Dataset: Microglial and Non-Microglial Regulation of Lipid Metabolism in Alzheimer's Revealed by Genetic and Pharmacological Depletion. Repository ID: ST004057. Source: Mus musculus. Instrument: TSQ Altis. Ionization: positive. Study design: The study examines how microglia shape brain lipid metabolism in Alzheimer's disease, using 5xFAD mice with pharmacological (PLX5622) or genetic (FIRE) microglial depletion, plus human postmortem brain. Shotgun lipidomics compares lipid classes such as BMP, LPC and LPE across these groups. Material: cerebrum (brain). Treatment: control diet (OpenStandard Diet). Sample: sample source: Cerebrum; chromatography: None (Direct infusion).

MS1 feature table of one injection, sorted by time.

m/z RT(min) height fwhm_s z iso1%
583.7 0.12 8.8e5 12 - -
667.2 0.12 4.3e5 8 - -
904.9 0.12 2.9e5 18 - -
638.7 0.12 2.1e5 12 - -
500.4 0.13 6.1e5 54 - -
871.7 0.17 1.3e6 6 - -
580.9 0.17 3.5e5 8 - -
981.5 0.17 2.8e5 8 - -
933.5 0.17 2.4e5 14 - -
943.4 0.18 4.9e5 10 - -
942.1 0.18 3.1e5 8 - -
974.9 0.18 2.5e5 5 - -
989.1 0.18 2.4e5 12 - -
535.1 0.20 8.7e5 11 - -
941.4 0.20 4.2e5 8 - -
952.7 0.20 3.0e5 301 - -
962.7 0.20 2.7e5 21 - -
929.1 0.20 2.0e5 6 - -
708.5 0.22 6.1e5 298 - -
923.8 0.22 4.9e5 295 - -
922.9 0.22 3.4e5 17 - -
900.9 0.22 3.3e5 10 - -
959.9 0.22 3.3e5 14 1 81
939.4 0.22 3.1e5 11 - -
722.4 0.23 2.6e6 290 - -
723.5 0.23 2.2e6 41 - -
989.7 0.23 2.8e5 32 - -
944.2 0.23 2.4e5 8 - -
965.2 0.23 2.4e5 16 - -
906.2 0.23 2.3e5 10 - -
686.6 0.25 1.8e6 14 - -
881.7 0.25 5.4e5 293 - -
942.8 0.25 3.6e5 297 - -
932.0 0.25 2.7e5 17 - -
856.7 0.27 5.1e5 293 - -
845.8 0.27 4.3e5 11 - -
638.0 0.27 3.1e5 11 - -
609.9 0.27 3.1e5 10 - -
997.2 0.27 2.4e5 15 - -
990.1 0.27 2.4e5 14 - -
973.3 0.28 2.8e5 23 - -
936.2 0.28 2.2e5 10 - -
637.0 0.30 3.4e5 17 - -
948.5 0.30 2.4e5 14 - -
897.9 0.32 4.7e5 7 - -
955.3 0.33 2.7e5 14 - -
938.1 0.33 2.4e5 16 - -
977.5 0.35 3.7e5 10 - -
920.7 0.35 3.3e5 300 - -
984.1 0.35 3.1e5 17 - -
966.0 0.35 2.6e5 34 - -
639.2 0.37 3.4e5 8 - -
971.2 0.37 3.2e5 16 - -
918.2 0.37 2.6e5 7 - -
876.2 0.37 2.6e5 6 - -
861.5 0.38 5.8e5 5 1 57
999.5 0.38 4.0e5 4 - -
666.7 0.38 3.2e5 6 - -
990.5 0.38 2.5e5 22 - -
593.3 0.40 1.0e6 11 - -
522.8 0.40 4.1e5 12 - -
596.8 0.40 3.5e5 7 - -
933.8 0.40 3.4e5 296 - -
927.1 0.40 2.9e5 23 - -
996.9 0.40 2.4e5 41 - -
941.2 0.40 2.1e5 7 - -
992.5 0.40 1.9e5 23 - -
950.8 0.42 2.8e5 293 - -
967.3 0.42 2.6e5 13 - -
845.7 0.43 4.9e5 41 - -
654.9 0.43 4.6e5 14 - -
936.8 0.43 4.3e5 13 - -
940.8 0.43 3.6e5 305 - -
900.1 0.43 3.2e5 14 - -
879.0 0.43 2.2e5 8 - -
873.4 0.45 3.8e5 25 - -
611.2 0.47 9.2e5 13 - -
902.7 0.47 3.2e5 284 - -
959.6 0.47 2.8e5 290 - -
975.1 0.47 2.1e5 19 - -
983.3 0.48 2.2e5 18 - -
535.0 0.50 6.9e5 9 - -
908.8 0.50 6.3e5 5 - -
927.8 0.50 3.9e5 43 - -
667.9 0.50 3.0e5 14 - -
940.4 0.50 2.8e5 25 - -
876.9 0.50 2.5e5 12 - -
654.4 0.52 6.7e5 271 - -
611.8 0.52 5.1e5 10 - -
951.4 0.53 2.4e5 17 - -
982.2 0.53 2.2e5 12 - -
963.3 0.53 2.1e5 6 - -
949.5 0.55 2.9e5 281 - -
947.2 0.55 2.8e5 12 - -
987.3 0.55 2.6e5 8 - -
931.0 0.57 2.8e5 27 - -
932.1 0.57 2.7e5 9 1 90
953.1 0.57 2.5e5 24 - -
960.2 0.57 2.3e5 16 - -
939.5 0.58 4.8e5 4 - -
666.4 0.58 2.9e5 279 - -
621.1 0.60 4.8e5 4 - -
641.7 0.60 3.5e5 14 - -
955.9 0.60 2.9e5 16 1 85
992.5 0.60 2.2e5 10 - -
749.5 0.62 1.4e6 8 - -
995.8 0.62 3.0e5 39 - -
948.6 0.62 2.6e5 281 - -
958.1 0.62 2.3e5 7 - -
910.1 0.63 5.4e5 6 1 53
635.2 0.63 4.8e5 6 - -
593.1 0.63 4.3e5 10 - -
991.0 0.63 2.1e5 14 - -
985.3 0.63 1.9e5 9 - -
653.5 0.65 1.2e6 270 - -
665.1 0.65 3.1e5 12 - -
909.5 0.65 3.1e5 25 - -
918.2 0.65 2.3e5 8 - -
850.1 0.65 2.1e5 12 - -
748.0 0.67 4.5e5 14 - -
564.6 0.67 3.0e5 9 - -
923.3 0.67 2.9e5 15 - -
970.1 0.67 2.4e5 9 - -
981.3 0.67 2.2e5 13 - -
904.7 0.68 4.8e5 35 - -
903.4 0.68 4.2e5 18 - -
608.6 0.68 2.5e5 12 - -
674.2 0.70 5.9e5 16 - -
877.9 0.70 4.6e5 10 - -
922.6 0.70 2.7e5 23 - -
995.4 0.70 2.4e5 9 1 68
751.6 0.72 6.3e5 272 - -
989.7 0.72 2.6e5 11 - -
926.3 0.72 2.0e5 27 - -
977.1 0.73 4.2e5 9 - -
955.7 0.73 2.9e5 16 - -
978.7 0.73 2.8e5 284 - -
935.5 0.73 2.6e5 4 - -
998.4 0.73 2.5e5 277 - -
988.5 0.73 2.4e5 18 - -
997.0 0.73 2.2e5 270 - -
963.1 0.73 2.0e5 15 - -
583.5 0.75 1.6e6 9 - -
582.5 0.75 7.8e5 9 - -
889.8 0.75 4.6e5 268 - -
512.4 0.75 4.2e5 19 - -
654.8 0.75 3.2e5 15 - -
932.0 0.75 2.6e5 8 1 88
625.3 0.77 1.3e6 30 - -
511.7 0.77 4.1e5 7 - -
639.1 0.77 4.0e5 15 - -
910.3 0.77 3.5e5 6 - -
949.9 0.77 3.0e5 17 - -
666.9 0.77 2.6e5 11 - -
593.1 0.78 5.1e5 5 - -
911.8 0.78 5.0e5 265 - -
953.5 0.78 3.2e5 6 - -
648.0 0.78 3.0e5 7 - -
967.4 0.78 2.2e5 15 - -
969.2 0.80 2.8e5 19 - -
932.7 0.80 2.8e5 18 - -
609.7 0.80 2.7e5 8 - -
986.4 0.80 2.1e5 8 - -
537.4 0.82 2.6e6 18 - -
581.5 0.82 6.0e5 10 - -
711.9 0.82 5.6e5 15 - -
551.0 0.82 4.0e5 6 - -
987.9 0.82 3.1e5 273 - -
934.9 0.82 2.8e5 256 - -
635.8 0.82 2.6e5 5 - -
991.0 0.82 2.6e5 257 - -
961.2 0.82 2.3e5 13 - -
873.7 0.83 5.3e5 261 - -
957.7 0.83 3.6e5 273 - -
898.9 0.83 3.4e5 7 - -
998.9 0.83 2.7e5 19 - -
971.6 0.83 2.6e5 12 - -
994.8 0.83 2.2e5 18 - -
583.2 0.85 1.1e6 13 - -
893.4 0.85 4.6e5 5 - -
642.0 0.85 4.1e5 12 - -
667.4 0.85 3.8e5 259 - -
961.6 0.85 3.4e5 286 1 68
989.4 0.85 3.4e5 4 - -
936.0 0.85 3.1e5 23 - -
910.7 0.85 2.9e5 19 - -
677.1 0.87 5.2e5 7 - -
883.4 0.87 4.7e5 8 - -
889.6 0.87 3.2e5 5 - -
908.4 0.87 2.8e5 10 - -
999.5 0.87 2.4e5 5 - -
979.2 0.87 2.2e5 20 - -
978.3 0.87 2.0e5 261 - -
581.3 0.89 4.6e5 9 - -
591.1 0.89 4.3e5 7 - -
925.8 0.89 3.4e5 276 - -
997.8 0.89 3.1e5 283 - -
637.6 0.90 3.1e5 265 - -
947.4 0.90 2.7e5 251 - -
939.2 0.90 2.7e5 257 - -
919.5 0.90 2.5e5 17 - -
974.3 0.90 2.3e5 283 - -
955.1 0.90 2.1e5 254 - -
910.1 0.90 2.1e5 251 - -
982.7 0.90 2.0e5 12 - -
973.8 0.92 2.7e5 271 - -
972.4 0.92 2.5e5 9 - -
779.4 0.94 4.9e5 7 - -
871.8 0.94 4.1e5 268 - -
900.2 0.94 3.4e5 254 - -
846.4 0.94 3.2e5 9 - -
862.9 0.94 3.1e5 256 - -
927.8 0.94 2.9e5 259 - -
961.9 0.94 2.7e5 14 - -
922.8 0.94 2.6e5 254 - -
949.0 0.94 2.3e5 250 - -
667.7 0.94 2.3e5 249 - -
989.7 0.94 2.2e5 253 - -
852.4 0.95 3.6e5 5 - -
935.6 0.95 2.7e5 252 - -
579.8 0.95 2.7e5 8 - -
967.8 0.95 2.4e5 259 - -
970.4 0.95 2.2e5 250 - -
607.3 0.97 4.2e5 245 - -
676.0 0.97 4.0e5 246 - -
822.8 0.97 3.6e5 252 - -
846.6 0.97 3.3e5 284 - -
981.5 0.97 2.6e5 255 - -
993.3 0.97 2.2e5 281 - -
611.7 0.99 4.7e5 252 - -
750.1 0.99 4.2e5 246 - -
608.9 0.99 2.9e5 250 - -
895.2 0.99 2.8e5 249 - -
663.9 0.99 2.6e5 256 - -
943.4 0.99 2.6e5 247 - -
937.1 0.99 2.5e5 260 - -
996.4 0.99 2.2e5 254 - -
985.0 0.99 2.2e5 259 - -
933.0 0.99 1.9e5 244 - -
908.2 1.00 3.0e5 246 - -
930.0 1.00 2.8e5 270 - -
994.6 1.00 2.5e5 279 1 79
884.3 1.00 2.5e5 250 - -
668.7 1.00 2.3e5 248 - -
919.1 1.00 2.2e5 257 - -
967.0 1.00 2.2e5 248 - -
851.1 1.00 2.0e5 246 - -
971.1 1.00 2.0e5 250 - -
967.4 5.04 1.9e5 7 - -
864.1 5.05 2.1e5 247 - -
621.1 5.06 2.1e5 258 - -
870.2 5.06 2.0e5 5 - -
991.9 5.08 2.6e5 280 - -
844.9 5.08 2.1e5 5 - -
954.7 5.09 4.1e5 250 - -
672.9 5.09 3.5e5 10 - -
707.1 5.09 2.2e5 8 - -
923.1 5.09 2.0e5 257 - -
937.3 5.10 3.3e5 4 - -
691.3 5.12 2.9e5 18 - -
828.3 5.12 2.5e5 6 - -
906.1 5.12 2.2e5 6 1 68
903.7 5.12 2.2e5 268 - -
991.5 5.12 2.2e5 265 - -
883.8 5.13 7.5e5 3 - -
727.9 5.13 2.9e5 13 - -
649.7 5.13 2.7e5 4 - -
665.0 5.13 2.1e5 2 - -
650.6 5.13 2.0e5 11 - -
903.1 5.13 1.9e5 10 - -
836.1 5.14 3.3e5 6 - -
875.7 5.14 2.9e5 26 - -
875.2 5.14 2.4e5 4 - -
728.4 5.14 2.2e5 10 - -
878.9 5.14 2.0e5 6 - -
715.2 5.16 7.1e5 2 - -
823.3 5.16 2.5e5 10 - -
871.4 5.16 2.2e5 4 - -
932.1 5.17 2.2e5 3 1 86
900.3 5.17 1.9e5 6 - -
848.8 5.18 4.6e5 6 - -
861.3 5.18 2.5e5 4 - -
876.1 5.18 2.3e5 14 1 56
881.9 5.18 2.2e5 10 - -
733.3 5.20 5.6e5 8 - -
613.7 5.20 3.2e5 7 - -
635.9 5.21 2.3e5 6 - -
945.1 5.21 2.2e5 12 - -
879.2 5.22 2.3e5 4 - -
956.2 5.22 2.0e5 10 - -
625.6 5.24 6.2e5 4 - -
779.2 5.24 4.1e5 9 - -
977.7 5.24 4.1e5 11 - -
748.2 5.24 3.3e5 15 - -
605.1 5.24 2.7e5 14 - -
711.1 5.24 2.6e5 18 - -
647.0 5.24 2.2e5 13 - -
857.8 5.25 4.5e5 10 - -
726.0 5.25 2.4e5 3 - -
912.2 5.25 2.2e5 19 - -
866.3 5.25 2.1e5 11 - -
961.1 5.25 1.9e5 22 - -
873.4 5.26 2.4e5 258 - -
893.4 5.26 2.2e5 18 - -
953.1 5.26 2.1e5 13 - -
967.0 5.26 2.0e5 11 - -
934.2 5.26 1.9e5 6 - -
913.8 5.28 1.1e6 9 - -
639.5 5.28 2.2e5 18 - -
910.1 5.28 2.1e5 24 - -
619.1 5.28 1.9e5 10 - -
922.3 5.28 1.9e5 36 - -
653.5 5.29 4.5e5 19 - -
777.3 5.29 3.7e5 10 - -
985.2 5.29 2.0e5 8 - -
868.1 5.30 2.5e5 16 - -
928.4 5.30 2.5e5 271 - -
651.1 5.30 2.4e5 10 - -
640.0 5.30 2.3e5 13 - -
712.2 5.30 2.3e5 5 - -
891.4 5.30 2.2e5 12 - -
971.0 5.30 2.1e5 17 - -
973.8 5.30 2.0e5 38 - -
723.5 5.32 1.5e6 31 - -
951.9 5.32 4.8e5 7 - -
861.1 5.32 2.4e5 10 - -
946.3 5.32 2.2e5 7 - -
928.8 5.32 1.9e5 12 - -
883.7 5.33 6.4e5 3 1 81
640.6 5.33 2.6e5 32 - -
926.1 5.33 2.5e5 18 - -
966.0 5.33 2.3e5 35 - -
859.2 5.33 2.1e5 18 - -
864.1 5.33 1.9e5 3 - -
833.7 5.34 7.1e5 5 - -
637.4 5.34 4.8e5 7 1 43
999.4 5.34 3.5e5 10 - -
899.2 5.34 2.6e5 8 - -
895.2 5.34 1.9e5 10 - -
721.2 5.36 2.7e5 4 - -
924.6 5.37 3.9e5 3 - -
664.6 5.37 3.5e5 4 - -
665.8 5.37 2.5e5 11 - -
924.0 5.37 2.5e5 6 - -
909.3 5.37 2.1e5 8 - -
855.7 5.38 9.2e5 4 - -
987.7 5.38 3.2e5 15 - -
975.5 5.38 2.2e5 23 - -
674.9 5.38 2.1e5 6 - -
667.0 5.38 2.0e5 31 - -
967.7 5.40 3.2e5 9 - -
942.2 5.40 3.0e5 14 - -
967.0 5.40 2.5e5 6 - -
873.4 5.40 2.2e5 15 - -
651.8 5.40 2.0e5 14 - -
935.5 5.40 1.9e5 14 - -
895.8 5.41 2.4e5 39 - -
996.5 5.41 2.1e5 14 - -
672.7 5.42 9.3e5 3 - -
673.7 5.42 7.5e5 8 - -
845.1 5.42 2.7e5 12 - -
853.4 5.42 2.5e5 6 - -
830.7 5.44 6.2e5 15 - -
689.7 5.44 4.3e5 26 - -
750.2 5.44 3.8e5 6 - -
710.9 5.44 3.1e5 6 - -
928.8 5.44 2.7e5 18 - -
929.7 5.44 2.6e5 42 - -
710.0 5.44 2.5e5 8 - -
892.1 5.44 2.0e5 267 - -
993.2 5.44 2.0e5 19 - -
606.5 5.45 4.2e5 5 1 43
851.7 5.45 3.2e5 41 - -
909.6 5.45 2.7e5 18 - -
980.1 5.45 1.9e5 21 - -
984.8 5.45 1.9e5 19 - -
707.2 5.46 2.3e5 12 - -
931.4 5.46 2.2e5 13 - -
627.5 5.48 7.0e5 4 - -
957.0 5.48 2.5e5 23 1 75
704.8 5.48 2.3e5 16 - -
851.0 5.48 2.1e5 10 - -
636.6 5.49 3.3e5 27 - -
911.0 5.49 3.1e5 16 - -
624.9 5.49 2.8e5 8 - -
624.1 5.49 2.1e5 6 - -
990.2 5.49 2.0e5 13 - -
805.6 5.50 6.0e5 66 - -
719.2 5.50 2.7e5 10 - -
713.9 5.50 2.2e5 6 - -
952.2 5.50 1.9e5 17 - -
677.1 5.52 2.9e5 41 - -
869.4 5.52 2.9e5 18 - -
903.4 5.52 2.4e5 10 - -
882.4 5.52 2.2e5 7 - -
862.2 5.52 2.0e5 15 - -
652.2 5.52 2.0e5 9 - -
703.3 5.52 2.0e5 9 - -
601.3 5.53 1.1e6 6 - -
971.5 5.53 2.8e5 12 - -
